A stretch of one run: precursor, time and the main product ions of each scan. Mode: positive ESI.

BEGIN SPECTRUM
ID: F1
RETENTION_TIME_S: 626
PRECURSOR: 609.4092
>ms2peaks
90.975, 3 / 129.986, 14 / 158.964, 7 / 197.977, 4 / 200.950, 13 / 216.921, 4 /
226.951, 6 / 252.874, 3 / 265.959, 5 / 609.407, 100
END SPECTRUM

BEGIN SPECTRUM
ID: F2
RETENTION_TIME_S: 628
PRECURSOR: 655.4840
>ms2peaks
129.988, 1 / 158.960, 1 / 216.922, 1 / 226.946, 1 / 277.215, 1 / 317.206, 17 /
318.209, 3 / 319.213, 2 / 321.232, 1 / 339.290, 3 / 373.187, 1 / 373.230, 7 /
374.237, 2 / 375.244, 1 / 653.434, 1 / 655.484, 100
END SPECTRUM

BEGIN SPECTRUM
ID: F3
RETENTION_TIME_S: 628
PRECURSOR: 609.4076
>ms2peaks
129.987, 4 / 158.960, 4 / 265.959, 5 / 609.407, 100
END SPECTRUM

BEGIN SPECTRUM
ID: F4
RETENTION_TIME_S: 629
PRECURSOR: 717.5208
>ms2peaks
226.949, 10 / 335.218, 23 / 461.282, 8 / 629.469, 5 / 714.483, 6 / 715.498, 5 /
717.523, 100
END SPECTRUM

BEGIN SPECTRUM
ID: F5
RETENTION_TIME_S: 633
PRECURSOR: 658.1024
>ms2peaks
158.965, 11 / 216.921, 11 / 226.950, 15 / 319.219, 4 / 321.240, 5 / 373.234, 4 /
655.485, 30 / 656.425, 5 / 656.489, 17 / 658.106, 100
END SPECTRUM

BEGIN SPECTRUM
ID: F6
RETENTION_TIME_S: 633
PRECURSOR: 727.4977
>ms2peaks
216.921, 12 / 226.950, 16 / 265.960, 8 / 659.519, 4 / 727.501, 100
END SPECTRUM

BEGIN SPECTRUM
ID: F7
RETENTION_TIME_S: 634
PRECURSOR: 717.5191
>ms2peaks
158.962, 4 / 216.920, 8 / 218.919, 5 / 226.951, 19 / 243.936, 5 / 265.959, 3 /
335.217, 15 / 461.280, 7 / 629.476, 5 / 630.475, 4 / 715.472, 5 / 717.517, 100
END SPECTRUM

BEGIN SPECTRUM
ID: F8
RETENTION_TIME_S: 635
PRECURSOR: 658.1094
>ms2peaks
90.977, 14 / 158.965, 16 / 216.921, 8 / 218.916, 6 / 226.950, 11 / 264.273, 6 /
319.226, 11 / 373.231, 5 / 376.244, 6 / 655.437, 7 / 655.483, 29 / 656.482, 13 /
658.105, 100
END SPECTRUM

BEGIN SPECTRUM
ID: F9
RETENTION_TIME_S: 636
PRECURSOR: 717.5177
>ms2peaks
158.962, 4 / 226.949, 11 / 243.944, 4 / 335.214, 13 / 461.280, 13 / 629.470, 5 /
715.499, 12 / 717.519, 100
END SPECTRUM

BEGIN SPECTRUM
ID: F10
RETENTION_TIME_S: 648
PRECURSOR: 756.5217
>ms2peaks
129.988, 7 / 158.965, 21 / 184.071, 5 / 216.919, 25 / 226.949, 55 / 243.945, 5 /
265.962, 12 / 284.906, 8 / 352.894, 16 / 362.920, 9 / 420.883, 12 / 430.914, 9 /
756.520, 100
END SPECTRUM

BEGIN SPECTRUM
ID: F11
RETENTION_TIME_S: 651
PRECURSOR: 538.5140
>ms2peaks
90.977, 1 / 129.987, 4 / 158.962, 1 / 200.951, 1 / 226.951, 1 / 252.267, 11 /
253.271, 2 / 256.261, 2 / 264.267, 100 / 265.270, 21 / 265.960, 2 / 266.274, 2 /
282.277, 17 / 283.280, 4 / 502.489, 1 / 520.502, 3 / 521.508, 2
END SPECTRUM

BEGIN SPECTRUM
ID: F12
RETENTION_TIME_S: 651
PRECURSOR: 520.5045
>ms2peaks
90.973, 2 / 93.070, 3 / 158.963, 5 / 216.923, 5 / 226.948, 2 / 252.265, 11 /
256.262, 2 / 264.266, 100 / 265.269, 17 / 282.279, 23 / 283.279, 4 / 520.502, 4
END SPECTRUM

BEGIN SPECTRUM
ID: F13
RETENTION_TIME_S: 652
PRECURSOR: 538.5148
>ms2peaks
129.986, 2 / 158.964, 2 / 226.948, 1 / 252.267, 12 / 253.271, 3 / 256.261, 2 /
264.267, 100 / 265.270, 23 / 265.962, 1 / 266.275, 2 / 282.277, 18 / 283.280, 4 /
520.502, 4 / 521.507, 2
END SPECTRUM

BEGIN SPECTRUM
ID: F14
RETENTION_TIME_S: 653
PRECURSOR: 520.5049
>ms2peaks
158.964, 3 / 216.921, 3 / 252.267, 21 / 253.274, 4 / 264.205, 3 / 264.267, 100 /
265.270, 30 / 282.276, 28 / 283.281, 6 / 517.366, 3 / 520.509, 3
END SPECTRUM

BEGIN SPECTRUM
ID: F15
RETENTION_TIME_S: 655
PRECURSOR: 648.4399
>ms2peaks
90.978, 6 / 158.962, 9 / 216.923, 7 / 218.915, 4 / 226.952, 12 / 648.437, 100
END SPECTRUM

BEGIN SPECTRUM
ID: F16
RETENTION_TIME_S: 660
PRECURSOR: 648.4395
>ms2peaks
158.963, 14 / 200.950, 4 / 226.950, 25 / 239.960, 3 / 242.929, 3 / 243.939, 4 /
265.962, 4 / 336.924, 3 / 645.676, 8 / 645.919, 5 / 648.436, 100
END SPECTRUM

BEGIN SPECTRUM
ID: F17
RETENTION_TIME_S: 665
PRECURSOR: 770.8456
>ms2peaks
90.976, 4 / 129.989, 5 / 158.964, 21 / 164.009, 4 / 226.950, 100 / 227.953, 6 /
265.962, 10 / 294.937, 8 / 362.924, 28 / 430.907, 11 / 626.510, 3 / 727.464, 7
END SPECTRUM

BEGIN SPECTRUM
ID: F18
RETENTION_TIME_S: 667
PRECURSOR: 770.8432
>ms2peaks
90.977, 7 / 120.965, 3 / 129.989, 7 / 158.963, 18 / 164.006, 4 / 197.973, 3 /
216.922, 3 / 226.950, 100 / 227.956, 6 / 265.960, 13 / 294.937, 9 / 362.925, 19 /
363.928, 4 / 430.909, 14 / 630.497, 3 / 639.494, 3 / 727.462, 7 / 728.466, 4 /
746.179, 3 / 746.501, 3
END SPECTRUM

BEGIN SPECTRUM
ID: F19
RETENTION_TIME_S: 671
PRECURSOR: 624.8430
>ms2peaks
129.988, 1 / 158.964, 2 / 216.923, 3 / 226.951, 5 / 331.952, 1 / 393.968, 2 /
413.970, 2 / 415.972, 1 / 455.983, 2 / 475.990, 2 / 477.985, 3 / 540.002, 10 /
541.008, 2 / 558.014, 4 / 622.024, 100 / 623.026, 17
END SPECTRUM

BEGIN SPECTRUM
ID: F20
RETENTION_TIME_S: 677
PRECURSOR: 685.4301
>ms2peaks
129.987, 2 / 158.963, 3 / 216.923, 3 / 226.951, 6 / 682.127, 6 / 682.196, 1 /
682.458, 8 / 682.719, 2 / 682.791, 6 / 683.131, 1 / 685.431, 100
END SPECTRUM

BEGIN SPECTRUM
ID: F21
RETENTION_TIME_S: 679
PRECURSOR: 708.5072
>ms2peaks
129.987, 5 / 158.963, 6 / 216.922, 5 / 226.951, 14 / 265.964, 7 / 439.201, 12 /
440.203, 4 / 495.263, 69 / 496.267, 17 / 497.269, 3 / 551.323, 87 / 552.275, 4 /
552.328, 33 / 553.344, 6 / 607.386, 100 / 608.391, 40 / 609.398, 11 / 663.450, 73 /
664.454, 43 / 665.463, 8 / 667.805, 4
END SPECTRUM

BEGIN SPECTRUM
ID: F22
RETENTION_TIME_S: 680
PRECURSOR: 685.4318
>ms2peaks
685.235, 1 / 685.432, 100
END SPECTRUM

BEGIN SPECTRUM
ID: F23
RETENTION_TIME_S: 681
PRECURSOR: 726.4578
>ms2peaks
685.433, 100 / 686.436, 49 / 687.440, 11 / 688.442, 1 / 703.443, 1 / 726.457, 1
END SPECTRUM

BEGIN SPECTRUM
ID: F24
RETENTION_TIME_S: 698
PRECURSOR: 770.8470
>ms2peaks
90.977, 6 / 158.964, 18 / 226.951, 100 / 227.953, 6 / 265.963, 9 / 294.937, 5 /
362.925, 21 / 363.921, 2 / 385.279, 3 / 430.911, 17 / 498.904, 4 / 626.525, 2 /
727.460, 4 / 750.853, 2
END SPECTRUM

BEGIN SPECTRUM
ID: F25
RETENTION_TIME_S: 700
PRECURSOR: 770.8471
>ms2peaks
90.977, 9 / 129.988, 6 / 158.965, 14 / 216.922, 2 / 226.952, 100 / 227.955, 5 /
265.962, 9 / 294.938, 8 / 362.928, 30 / 430.910, 14 / 626.520, 2 / 727.473, 5 /
750.501, 2
END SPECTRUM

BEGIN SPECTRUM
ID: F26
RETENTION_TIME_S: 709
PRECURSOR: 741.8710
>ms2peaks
129.986, 12 / 158.964, 15 / 197.975, 13 / 200.953, 8 / 226.951, 72 / 243.942, 4 /
265.926, 6 / 265.962, 100 / 266.968, 8 / 333.951, 7 / 362.926, 19 / 401.932, 12 /
430.906, 5 / 469.925, 12 / 599.501, 10 / 600.504, 6 / 720.821, 4 / 721.154, 6
END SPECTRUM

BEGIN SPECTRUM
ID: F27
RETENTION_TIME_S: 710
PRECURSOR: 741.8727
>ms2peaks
90.977, 6 / 129.988, 24 / 158.964, 20 / 197.975, 14 / 200.949, 10 / 226.953, 84 /
265.962, 100 / 266.963, 7 / 294.935, 4 / 304.976, 5 / 313.275, 5 / 362.924, 12 /
401.940, 10 / 402.941, 6 / 469.927, 9 / 599.493, 11
END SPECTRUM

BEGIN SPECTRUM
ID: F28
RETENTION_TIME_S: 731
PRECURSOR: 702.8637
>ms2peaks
90.977, 6 / 158.965, 25 / 184.075, 1 / 226.952, 100 / 227.956, 4 / 228.955, 2 /
294.940, 6 / 362.926, 17 / 363.932, 1 / 430.914, 8 / 498.902, 1
END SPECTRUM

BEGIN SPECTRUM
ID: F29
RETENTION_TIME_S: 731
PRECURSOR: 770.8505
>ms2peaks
90.977, 5 / 120.966, 1 / 158.965, 18 / 164.010, 3 / 226.952, 100 / 227.955, 5 /
228.955, 1 / 294.941, 8 / 362.928, 24 / 363.934, 1 / 385.275, 2 / 430.915, 18 /
431.921, 2 / 498.901, 3 / 566.889, 1 / 626.517, 1 / 629.491, 1 / 634.877, 1 /
702.871, 1 / 727.467, 3 / 728.470, 2
END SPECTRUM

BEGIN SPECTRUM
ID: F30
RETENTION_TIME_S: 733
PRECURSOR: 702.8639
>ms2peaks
90.977, 6 / 158.965, 15 / 159.970, 1 / 184.075, 5 / 216.925, 2 / 218.923, 1 /
226.953, 100 / 227.956, 4 / 228.957, 1 / 294.940, 5 / 296.869, 2 / 298.864, 1 /
306.895, 1 / 362.927, 13 / 430.916, 6
END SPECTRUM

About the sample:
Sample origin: Mus musculus
MS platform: impact
Preparation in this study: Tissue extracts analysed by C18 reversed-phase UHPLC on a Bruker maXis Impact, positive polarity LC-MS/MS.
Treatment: Trichomonas colonization
Material: uterus
Method: C18 RP-UHPLC positive maXis Impact
